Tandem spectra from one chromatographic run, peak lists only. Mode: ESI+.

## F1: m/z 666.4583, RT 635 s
99.0795=7
108.0846=9
115.0749=10
117.0901=23
133.0845=8
157.1225=10
175.1326=11
197.1137=9
283.2612=94
284.2654=17
311.2927=100
312.2953=19
351.2216=6
402.2526=11
405.2463=8
424.2655=6
563.3743=8
621.4133=7
663.4301=14
663.7773=8
664.0970=9
664.4246=7

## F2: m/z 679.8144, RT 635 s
87.0420=33
99.0798=33
115.0735=40
117.0885=100
133.0826=50
157.1202=55
175.1314=64
283.2640=46
297.2754=80
311.2917=90
374.7278=34
389.2477=38
433.2729=38
447.2893=83
505.3269=45
563.3644=59
609.3782=43
621.4111=39
667.4177=37
677.4378=79
677.7720=55
678.1062=55

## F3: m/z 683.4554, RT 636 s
99.0797=5
115.0747=9
117.0901=10
133.0843=7
283.2611=9
297.2771=17
311.2911=23
312.2931=6
371.2491=5
389.2514=6
432.2702=6
433.2652=5
435.2538=5
461.2872=6
505.3233=7
506.3332=4
563.3754=7
609.3704=5
667.4160=5
679.4539=6
680.4612=8
683.4528=100

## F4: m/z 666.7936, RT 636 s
87.0434=11
99.0782=7
117.0900=20
157.1215=10
175.1325=13
283.2612=87
284.2621=13
291.2080=7
311.2920=100
312.2942=19
433.2778=8
439.2796=8
447.2876=17
449.2660=12
497.3201=8
505.3321=10
507.3116=7
526.8434=7
549.3562=7
621.4163=8
623.3912=9
663.4425=10

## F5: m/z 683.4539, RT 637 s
87.0440=6
99.0787=7
115.0737=7
157.1205=6
175.1316=5
233.1724=5
283.2602=9
297.2766=12
311.2915=20
313.1962=5
403.2451=6
435.2487=5
439.2781=5
447.2889=12
461.2924=6
490.3043=8
493.2935=8
505.3139=5
563.3740=6
621.4117=6
680.4626=7
683.4528=100

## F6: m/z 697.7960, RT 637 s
115.0745=8
117.0897=13
133.0853=6
144.0755=7
157.1230=9
175.1317=8
190.8987=6
309.2806=8
311.2925=35
312.2954=18
351.2209=5
363.1960=5
396.2356=6
396.7402=5
447.2878=10
483.2990=7
563.3702=11
564.3801=6
621.4131=6
653.3956=6
679.4485=6
697.7909=100

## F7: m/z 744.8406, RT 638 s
89.0581=32
99.0790=24
117.0900=100
133.0858=45
151.0809=21
157.1198=33
173.0966=31
175.1329=39
177.1102=39
184.0712=36
233.1736=46
403.2488=22
483.3009=24
493.2891=27
521.3205=25
579.3675=22
593.3834=28
725.4598=22
741.1550=37
741.4755=58
741.8211=49
742.4776=24

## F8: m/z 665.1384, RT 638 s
87.0436=12
99.0796=15
115.0748=14
117.0896=21
157.1196=12
175.1319=30
283.2595=94
311.2903=100
389.2495=21
391.2260=13
409.2578=15
433.2706=12
439.2725=12
447.2823=17
449.2677=21
468.2935=20
505.3304=25
563.3710=24
584.3708=11
621.4111=16
623.3994=17
663.4442=20

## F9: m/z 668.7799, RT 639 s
89.0584=5
117.0880=9
175.1325=8
186.1228=6
283.2616=60
284.2668=14
311.2925=60
312.2961=16
313.1927=5
331.2056=5
389.2466=7
391.2293=7
409.2607=6
410.2558=7
439.2750=10
447.2892=8
449.2657=7
497.8128=7
505.3269=6
621.4117=5
623.3956=6
668.7779=100

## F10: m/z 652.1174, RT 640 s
99.0782=20
115.0748=26
117.0891=30
157.1215=20
175.1291=20
233.1686=24
283.2614=98
311.2896=100
370.3273=38
375.2302=24
389.2448=34
398.3586=48
405.2393=26
446.2809=29
447.2917=25
504.3179=17
505.3305=20
549.3516=19
563.3708=33
621.4150=22
649.0920=21
649.4341=26

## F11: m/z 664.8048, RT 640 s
87.0433=21
117.0895=58
157.1209=32
175.1311=35
233.1725=20
283.2607=100
311.2913=100
352.2118=20
380.2448=24
381.2368=19
389.2471=44
409.2613=26
410.2531=22
438.2790=21
447.2882=45
449.2685=21
497.3079=24
505.3319=35
563.3716=25
621.4084=24
623.3875=26
661.4509=23

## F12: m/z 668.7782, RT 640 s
115.0743=7
117.0900=9
157.1210=5
175.1318=9
283.2607=65
284.2644=9
311.2916=60
312.2943=15
381.7350=5
389.2462=9
391.2323=5
410.2503=7
431.2754=6
439.2733=7
447.2868=10
449.2715=6
467.2992=5
468.2957=7
505.3283=12
526.3331=7
621.4155=11
668.7765=100

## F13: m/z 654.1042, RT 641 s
117.0898=11
175.1317=6
283.2610=37
284.2670=9
311.2913=42
330.1949=6
347.2016=7
370.3293=20
388.2382=6
389.2469=9
398.3621=11
417.2722=6
438.2880=6
446.2793=7
447.2880=10
505.3351=12
533.3412=6
563.3685=7
579.3657=6
621.4126=8
637.3973=6
654.1031=100

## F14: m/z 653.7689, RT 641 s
99.0777=3
117.0904=6
157.1022=3
175.1323=3
283.2613=23
311.2913=15
331.2097=3
361.2204=3
370.3309=9
380.2420=4
389.2475=4
398.3605=6
405.2395=4
447.2875=3
475.3041=3
504.3159=5
505.3279=4
521.3250=3
563.3714=5
621.4067=3
651.4277=3
653.7668=100

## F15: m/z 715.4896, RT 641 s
87.0418=39
89.0582=33
99.0786=37
108.0840=30
117.0891=78
133.0851=34
157.1222=44
175.1319=100
233.1751=51
333.1888=28
355.0634=73
359.0255=34
405.2391=34
419.2596=31
475.3066=30
533.3429=30
695.4395=29
709.4647=37
712.1395=37
712.4700=84
712.8085=71
713.1364=41

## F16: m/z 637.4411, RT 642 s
108.0853=42
115.0737=58
117.0897=92
186.1216=45
380.2434=95
389.2455=55
395.2489=58
419.2643=80
424.2694=87
447.2907=100
477.2994=60
482.3078=64
505.3333=60
511.3292=48
535.3405=46
563.3859=51
593.3984=52
621.4107=54
634.0912=55
634.4168=72
634.7725=46
635.4142=43

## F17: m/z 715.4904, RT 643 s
99.0789=58
115.0750=70
117.0899=84
133.0855=84
157.1219=49
175.1311=80
186.1239=46
233.1738=47
237.0765=64
355.0698=77
359.0231=56
391.2279=47
405.2440=39
432.2716=50
433.2703=47
446.7830=39
477.2995=43
505.3364=45
709.4598=46
711.7937=41
712.4669=100
712.8004=66

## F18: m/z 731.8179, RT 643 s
117.0900=5
133.0857=3
157.1232=6
175.1317=9
177.1115=4
349.1801=5
373.2322=4
375.2300=5
388.2424=4
389.2491=5
418.2465=4
447.2836=5
476.2914=7
505.3216=7
563.3607=5
564.3610=4
592.8787=3
621.4001=4
679.4488=5
723.4761=4
727.4590=3
731.8198=100

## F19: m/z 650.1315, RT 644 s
108.0855=32
117.0903=84
157.1215=40
175.1313=57
191.1251=38
283.2601=95
311.2922=91
370.3289=68
380.2365=35
389.2454=40
405.2429=54
409.2640=49
417.2629=58
447.2895=100
463.2861=31
475.3144=35
504.3231=57
505.3325=62
563.3725=67
621.4053=73
637.4071=62
647.4326=43

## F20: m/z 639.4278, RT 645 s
81.0302=5
115.0744=4
117.0891=5
172.1072=4
313.2015=4
331.2083=5
342.2164=4
361.2186=4
366.2325=5
389.2484=4
395.2415=5
409.2583=7
438.2898=5
447.2854=10
453.2900=4
505.3320=7
535.3340=4
540.8425=4
563.3647=6
593.3838=4
621.4116=6
639.4273=100

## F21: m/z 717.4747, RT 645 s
89.0606=5
99.0803=5
117.0905=9
157.1223=5
175.1297=12
233.1739=7
237.0784=8
355.0651=5
359.0234=6
380.2448=4
389.2429=6
409.2574=5
410.2552=5
425.2646=5
432.2662=6
433.2752=6
447.2922=5
483.3015=5
505.3261=8
653.3958=6
679.4486=6
717.4783=100

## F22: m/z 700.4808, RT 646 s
99.0787=58
115.0737=57
117.0894=76
157.1227=64
175.1322=71
233.1709=71
311.2895=87
371.0978=46
389.2465=45
405.2426=52
419.2538=45
424.2691=60
435.2540=74
475.3083=47
477.2997=67
505.3284=44
521.3267=51
679.4518=81
697.4602=100
697.7919=69
698.1271=51
698.4660=44

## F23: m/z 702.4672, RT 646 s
87.0423=4
89.0601=4
99.0783=5
117.0891=6
233.1732=4
299.0562=3
355.0630=4
366.2283=3
380.2450=3
432.2685=4
439.2819=3
447.2878=3
453.2851=3
493.2891=3
504.8187=3
505.3319=3
535.3479=3
549.3582=3
621.4176=3
637.4181=3
651.4238=3
702.4656=100

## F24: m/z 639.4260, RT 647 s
99.0778=4
117.0895=4
175.1307=7
283.2629=4
361.2160=6
409.2640=4
419.2592=7
424.2672=11
447.2910=8
448.2936=5
453.2910=6
467.3101=6
477.2996=5
482.3134=6
491.3143=4
505.3320=8
511.3299=4
563.3643=6
569.8792=5
593.3811=5
621.4141=7
639.4270=100

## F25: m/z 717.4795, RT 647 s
81.0301=5
99.0801=4
117.0898=13
133.0848=7
157.1203=5
175.1346=7
237.0761=7
299.0584=5
351.2238=5
355.0671=9
359.0247=6
367.2209=4
380.2426=5
389.2503=7
447.2898=8
454.2747=5
490.3039=5
505.3367=5
563.3703=5
679.4540=5
711.4424=6
717.4766=100

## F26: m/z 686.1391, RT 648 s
89.0570=27
115.0772=29
117.0898=87
157.1198=27
175.1303=25
297.2732=47
311.2923=57
361.2160=24
395.2536=25
447.2850=37
453.2890=24
477.3011=34
482.3101=33
535.3415=24
607.3956=21
682.6876=31
682.7833=48
682.9277=27
683.1166=100
683.4478=56
683.6298=38
683.7913=45

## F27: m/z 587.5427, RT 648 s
313.1954=1
380.2463=1
389.2499=2
409.2672=1
447.2935=1
505.3315=3
558.0148=1
563.3688=2
585.5281=1
587.5425=100

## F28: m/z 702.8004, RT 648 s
87.0430=5
99.0794=5
117.0885=8
133.0858=4
157.1034=4
175.1332=6
233.1743=4
355.0646=5
374.2275=4
380.2411=4
403.2541=4
438.2818=4
447.2898=8
461.2952=4
490.8151=4
505.3303=6
549.3581=4
563.3671=5
621.4141=7
667.4213=5
679.4618=6
702.8006=100

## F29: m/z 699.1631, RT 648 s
87.0431=64
99.0790=48
117.0901=99
133.0851=75
157.1204=59
175.1316=75
177.1130=46
233.1733=100
311.2939=91
312.2935=48
435.2502=56
438.2831=53
447.2868=57
461.2903=64
505.3281=55
519.3325=64
563.3746=48
621.4100=57
667.4126=51
679.4475=50
681.4316=46
697.4582=67

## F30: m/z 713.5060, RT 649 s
117.0902=100
173.0993=30
175.1314=75
215.1412=27
233.1722=53
355.0683=28
363.1994=30
389.2460=34
396.2426=27
409.2661=28
447.2870=42
467.8094=27
479.2741=31
505.3283=41
512.3232=42
541.3424=32
599.3829=27
621.4105=38
679.4526=27
687.7934=32
711.4642=64
711.7954=41

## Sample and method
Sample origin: Rattus norvegicus
Instrument: impact
Preparation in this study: Cecal contents weighed and extracted with added solvent in deep-well plate; C18 reversed-phase UHPLC, Bruker maXis Impact, positive mode LC-MS/MS.
Method: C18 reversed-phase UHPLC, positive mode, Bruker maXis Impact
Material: cecal content
Repository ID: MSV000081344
